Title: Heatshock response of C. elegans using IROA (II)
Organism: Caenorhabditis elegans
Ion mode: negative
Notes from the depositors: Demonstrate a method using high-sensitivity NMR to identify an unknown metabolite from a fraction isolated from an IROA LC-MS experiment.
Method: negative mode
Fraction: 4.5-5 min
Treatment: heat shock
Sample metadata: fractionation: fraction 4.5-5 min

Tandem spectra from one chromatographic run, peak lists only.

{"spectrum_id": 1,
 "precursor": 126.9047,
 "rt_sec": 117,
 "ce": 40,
 "mz": [80.9939, 82.9895, 83.0505, 84.9853, 98.9851, 99.0469, 126.9047],
 "i": [39, 817, 102, 249, 52, 39, 999]}

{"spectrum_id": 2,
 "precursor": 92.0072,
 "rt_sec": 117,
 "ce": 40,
 "mz": [51.7824, 84.1490, 90.0280],
 "i": [335, 393, 999]}

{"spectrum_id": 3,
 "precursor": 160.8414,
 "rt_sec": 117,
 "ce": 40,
 "mz": [71.0139, 73.0294, 78.9592, 86.9940, 92.0350, 97.0663, 102.9892, 103.9209, 103.9902, 104.9867, 114.9886, 116.9859, 130.9833, 131.9842, 132.9807, 158.8911, 160.8419],
 "i": [47, 73, 52, 224, 47, 60, 829, 45, 205, 226, 202, 48, 999, 296, 352, 50, 461]}

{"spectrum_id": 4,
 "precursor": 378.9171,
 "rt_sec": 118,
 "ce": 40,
 "mz": [146.9608, 174.9557, 175.9592],
 "i": [592, 999, 46]}

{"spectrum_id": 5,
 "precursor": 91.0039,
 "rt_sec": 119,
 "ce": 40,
 "mz": [60.9930, 88.9884, 89.0247],
 "i": [120, 113, 999]}

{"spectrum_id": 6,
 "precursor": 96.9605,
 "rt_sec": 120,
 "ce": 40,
 "mz": [78.9591, 96.9605],
 "i": [999, 404]}

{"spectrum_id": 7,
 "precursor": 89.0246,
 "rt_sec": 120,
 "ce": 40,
 "mz": [50.9668, 59.0135, 60.9928, 85.8783, 89.0246],
 "i": [8, 11, 165, 10, 999]}

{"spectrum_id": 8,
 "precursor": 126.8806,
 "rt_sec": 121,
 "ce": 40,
 "mz": [80.9939, 82.9895, 83.0504, 84.9851, 98.9849, 126.8808],
 "i": [78, 999, 98, 77, 65, 242]}

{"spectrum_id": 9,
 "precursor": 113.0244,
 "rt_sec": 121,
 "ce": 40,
 "mz": [68.9955, 84.9909],
 "i": [999, 134]}

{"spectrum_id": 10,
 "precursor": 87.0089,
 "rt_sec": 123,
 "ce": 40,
 "mz": [51.9748, 52.3365, 60.9927, 63.6494, 87.0089],
 "i": [56, 52, 999, 68, 877]}

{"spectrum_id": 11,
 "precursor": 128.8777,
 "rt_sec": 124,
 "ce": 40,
 "mz": [61.9881, 82.9896, 84.9853, 85.0296, 86.0330, 101.0248, 116.9470, 126.8806, 126.9048, 126.9789, 128.8778],
 "i": [385, 316, 999, 208, 41, 66, 50, 47, 306, 42, 123]}

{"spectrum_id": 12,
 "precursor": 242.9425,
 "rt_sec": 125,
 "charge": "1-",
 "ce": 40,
 "mz": [118.9659, 146.9608, 174.9556],
 "i": [69, 999, 215]}

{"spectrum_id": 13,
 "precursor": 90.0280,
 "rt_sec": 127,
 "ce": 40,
 "mz": [60.9928, 83.8727, 90.0281],
 "i": [999, 58, 136]}

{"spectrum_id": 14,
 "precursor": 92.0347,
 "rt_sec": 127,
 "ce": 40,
 "mz": [62.8693, 63.5300, 72.9930, 92.0349],
 "i": [410, 420, 443, 999]}

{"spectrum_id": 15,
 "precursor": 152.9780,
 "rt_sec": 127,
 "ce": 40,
 "mz": [64.9986, 66.9943, 108.9887, 110.9844],
 "i": [150, 221, 440, 999]}

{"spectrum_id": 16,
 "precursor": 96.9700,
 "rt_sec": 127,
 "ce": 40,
 "mz": [78.9591, 96.9699],
 "i": [999, 205]}

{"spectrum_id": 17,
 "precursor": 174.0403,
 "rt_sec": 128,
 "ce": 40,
 "mz": [118.9659, 146.9608],
 "i": [413, 999]}

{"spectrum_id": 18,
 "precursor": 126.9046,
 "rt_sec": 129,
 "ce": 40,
 "mz": [80.9939, 82.9896, 83.0504, 84.9853, 98.9848, 126.9047],
 "i": [42, 749, 54, 214, 59, 999]}

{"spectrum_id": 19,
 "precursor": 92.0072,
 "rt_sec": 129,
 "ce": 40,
 "mz": [54.0295, 83.9368, 90.0284],
 "i": [943, 971, 999]}

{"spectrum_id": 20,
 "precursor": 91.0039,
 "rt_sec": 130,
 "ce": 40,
 "mz": [60.9930, 69.9244, 88.9883, 89.0247],
 "i": [246, 44, 174, 999]}

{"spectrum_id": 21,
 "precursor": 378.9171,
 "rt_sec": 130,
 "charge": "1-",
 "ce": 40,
 "mz": [146.9608, 174.9555],
 "i": [523, 999]}

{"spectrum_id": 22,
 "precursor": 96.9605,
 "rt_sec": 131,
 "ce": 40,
 "mz": [78.9590, 96.9605],
 "i": [999, 395]}

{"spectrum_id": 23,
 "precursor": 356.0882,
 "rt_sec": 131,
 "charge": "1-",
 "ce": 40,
 "mz": [78.9591, 96.9701, 139.0637],
 "i": [999, 337, 121]}

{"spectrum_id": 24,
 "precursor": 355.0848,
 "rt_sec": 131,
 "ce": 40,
 "mz": [78.9591, 96.9701, 139.0637],
 "i": [999, 320, 103]}

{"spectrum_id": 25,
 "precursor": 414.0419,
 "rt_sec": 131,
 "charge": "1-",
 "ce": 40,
 "mz": [78.9591, 96.9701, 134.0469, 135.0507, 148.9562, 150.9797],
 "i": [999, 348, 176, 58, 67, 47]}

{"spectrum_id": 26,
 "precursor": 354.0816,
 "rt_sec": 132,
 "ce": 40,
 "mz": [78.9591, 96.9701, 138.0604, 139.0637],
 "i": [999, 330, 47, 106]}

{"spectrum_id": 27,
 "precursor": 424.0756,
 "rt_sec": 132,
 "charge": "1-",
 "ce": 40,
 "mz": [78.9591, 96.9701, 138.0599, 139.0636],
 "i": [999, 323, 49, 231]}

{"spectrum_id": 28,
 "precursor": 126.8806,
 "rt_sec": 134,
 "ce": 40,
 "mz": [80.9940, 82.9896, 83.0505, 84.9853, 98.9848, 126.8808],
 "i": [50, 999, 72, 60, 75, 187]}

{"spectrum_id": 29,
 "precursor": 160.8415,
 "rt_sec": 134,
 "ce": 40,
 "mz": [59.0136, 70.9990, 73.0294, 78.9593, 85.0299, 86.9941, 87.9949, 88.9914, 97.0663, 102.9891, 103.9896, 104.9865, 114.9884, 116.9861, 130.9833, 131.9845, 132.9808, 160.8418],
 "i": [46, 48, 50, 61, 52, 301, 49, 51, 67, 927, 237, 319, 160, 79, 999, 280, 447, 512]}

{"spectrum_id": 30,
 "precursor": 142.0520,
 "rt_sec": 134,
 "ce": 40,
 "mz": [96.9700, 97.0597, 98.0631],
 "i": [40, 247, 999]}

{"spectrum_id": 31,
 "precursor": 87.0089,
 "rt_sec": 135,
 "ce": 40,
 "mz": [60.9928, 65.0395, 87.0089],
 "i": [999, 78, 899]}

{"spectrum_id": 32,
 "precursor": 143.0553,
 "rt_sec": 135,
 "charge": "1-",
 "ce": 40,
 "mz": [85.9302, 97.0597, 98.0631, 99.0553, 99.0695, 100.9533, 116.9470, 143.0549],
 "i": [85, 232, 999, 46, 48, 136, 63, 97]}

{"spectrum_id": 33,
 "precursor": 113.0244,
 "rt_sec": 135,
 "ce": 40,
 "mz": [68.9955, 84.9908],
 "i": [999, 136]}

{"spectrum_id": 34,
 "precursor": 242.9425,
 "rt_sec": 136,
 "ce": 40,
 "mz": [118.9660, 146.9608, 174.9556],
 "i": [71, 999, 211]}

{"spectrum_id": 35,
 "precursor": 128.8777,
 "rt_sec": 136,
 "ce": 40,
 "mz": [61.9881, 82.9896, 83.0506, 84.9853, 126.9049, 128.8777],
 "i": [443, 256, 43, 999, 289, 133]}

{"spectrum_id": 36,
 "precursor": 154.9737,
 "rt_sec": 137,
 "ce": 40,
 "mz": [64.9986, 66.9943, 89.0246, 108.9887, 110.9844, 154.9737],
 "i": [42, 260, 42, 107, 999, 92]}

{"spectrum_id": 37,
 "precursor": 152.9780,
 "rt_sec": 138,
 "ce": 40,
 "mz": [64.9986, 66.9943, 108.9887, 110.9844],
 "i": [169, 209, 494, 999]}

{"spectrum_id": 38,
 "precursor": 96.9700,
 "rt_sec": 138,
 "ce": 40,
 "mz": [78.9591, 96.9699],
 "i": [999, 224]}

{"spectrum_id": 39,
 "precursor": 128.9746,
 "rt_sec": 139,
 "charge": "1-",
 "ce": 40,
 "mz": [61.9881, 82.9896, 84.9853, 116.9471, 126.9047, 128.9747],
 "i": [422, 253, 999, 46, 216, 175]}

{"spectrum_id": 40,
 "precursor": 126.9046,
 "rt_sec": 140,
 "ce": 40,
 "mz": [80.9940, 82.9896, 83.0503, 84.9854, 98.9853, 126.9048],
 "i": [47, 894, 73, 223, 70, 999]}

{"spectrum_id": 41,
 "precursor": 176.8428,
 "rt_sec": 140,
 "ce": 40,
 "mz": [118.9659, 146.9608, 147.9644],
 "i": [480, 999, 58]}

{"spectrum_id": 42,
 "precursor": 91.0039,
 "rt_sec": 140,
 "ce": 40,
 "mz": [60.9930, 88.9882, 89.0246],
 "i": [213, 53, 999]}

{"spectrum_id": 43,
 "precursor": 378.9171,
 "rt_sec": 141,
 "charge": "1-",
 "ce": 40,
 "mz": [146.9608, 174.9555, 175.9593],
 "i": [543, 999, 49]}

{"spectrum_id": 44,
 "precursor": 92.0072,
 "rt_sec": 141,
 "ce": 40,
 "mz": [53.7590, 57.0951, 57.2531, 67.4952, 67.6132, 71.8958, 84.4922],
 "i": [718, 748, 732, 794, 778, 832, 999]}

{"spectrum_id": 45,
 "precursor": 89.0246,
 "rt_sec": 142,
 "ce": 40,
 "mz": [60.9928, 71.0136, 87.0088, 89.0247],
 "i": [311, 20, 21, 999]}

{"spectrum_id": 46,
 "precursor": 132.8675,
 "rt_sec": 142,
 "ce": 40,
 "mz": [59.0136, 71.0139, 87.0454, 102.9890, 104.9860, 107.0363, 132.8675],
 "i": [6, 6, 12, 6, 6, 7, 999]}

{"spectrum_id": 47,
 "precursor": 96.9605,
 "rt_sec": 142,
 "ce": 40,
 "mz": [78.9591, 96.9605],
 "i": [999, 401]}

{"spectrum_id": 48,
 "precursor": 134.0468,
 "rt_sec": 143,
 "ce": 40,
 "mz": [87.0091, 92.0253, 92.0515, 96.9701, 107.0363, 134.0469],
 "i": [62, 50, 59, 66, 68, 999]}

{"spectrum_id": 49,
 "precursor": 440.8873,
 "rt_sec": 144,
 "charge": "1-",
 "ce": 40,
 "mz": [91.0450, 102.9574, 137.0856, 146.9610, 174.9556, 279.9621, 301.2482, 301.7766],
 "i": [46, 67, 48, 518, 999, 55, 54, 54]}

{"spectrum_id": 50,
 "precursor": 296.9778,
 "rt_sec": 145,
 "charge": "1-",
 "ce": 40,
 "mz": [103.9208, 124.0151, 167.0206, 168.0242],
 "i": [44, 191, 999, 240]}

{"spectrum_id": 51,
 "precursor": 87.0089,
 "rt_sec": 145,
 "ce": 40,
 "mz": [59.0137, 60.9928, 79.8718, 84.9857, 87.0090],
 "i": [62, 999, 72, 69, 847]}

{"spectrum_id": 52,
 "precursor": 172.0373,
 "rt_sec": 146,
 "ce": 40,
 "mz": [71.0160, 99.0309, 100.9527, 116.9472, 126.8808, 127.0251, 128.0284, 128.8777, 128.9469, 172.0374],
 "i": [76, 176, 94, 132, 167, 220, 999, 149, 70, 895]}

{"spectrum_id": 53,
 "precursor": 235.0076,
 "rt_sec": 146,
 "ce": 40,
 "mz": [87.9255, 96.9701, 102.9492, 103.9206, 104.9282, 105.9360, 124.0150, 125.0180, 136.9324, 138.9289, 146.9382, 167.0205, 168.0241, 233.1534],
 "i": [332, 51, 163, 730, 73, 52, 277, 51, 42, 83, 256, 999, 301, 82]}

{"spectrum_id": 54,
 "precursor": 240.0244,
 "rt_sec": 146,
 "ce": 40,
 "mz": [78.9592, 102.9571, 127.0248, 128.0284, 150.9147, 171.0340, 172.0374, 181.8970, 183.9124],
 "i": [114, 82, 78, 280, 48, 288, 999, 70, 58]}

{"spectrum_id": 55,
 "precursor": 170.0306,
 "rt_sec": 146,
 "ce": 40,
 "mz": [71.0160, 99.0309, 125.0182, 126.0128, 126.0215, 126.8807, 127.0251, 128.0284, 168.0240, 170.0312],
 "i": [72, 150, 73, 41, 54, 252, 309, 999, 71, 51]}

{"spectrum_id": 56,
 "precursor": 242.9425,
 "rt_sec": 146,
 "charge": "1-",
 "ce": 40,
 "mz": [118.9660, 146.9608, 174.9556],
 "i": [70, 999, 230]}

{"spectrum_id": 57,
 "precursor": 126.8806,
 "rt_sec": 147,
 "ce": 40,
 "mz": [80.9939, 82.9895, 83.0504, 84.9853, 98.9847, 126.8808],
 "i": [58, 999, 90, 102, 56, 180]}

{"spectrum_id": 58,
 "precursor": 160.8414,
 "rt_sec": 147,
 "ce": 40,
 "mz": [70.9988, 73.0296, 86.9940, 97.0665, 102.9892, 103.9901, 104.9865, 114.9886, 130.9833, 131.9844, 132.9808, 160.8419],
 "i": [58, 60, 221, 55, 820, 161, 270, 205, 999, 225, 371, 522]}

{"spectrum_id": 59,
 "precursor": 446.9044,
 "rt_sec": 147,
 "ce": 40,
 "mz": [78.9592, 146.9611, 174.9555],
 "i": [46, 281, 999]}

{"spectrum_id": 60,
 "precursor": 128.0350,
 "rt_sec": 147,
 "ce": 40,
 "mz": [61.9880, 82.9896, 83.0504, 84.9853, 98.9851, 128.0351],
 "i": [320, 575, 57, 999, 63, 549]}
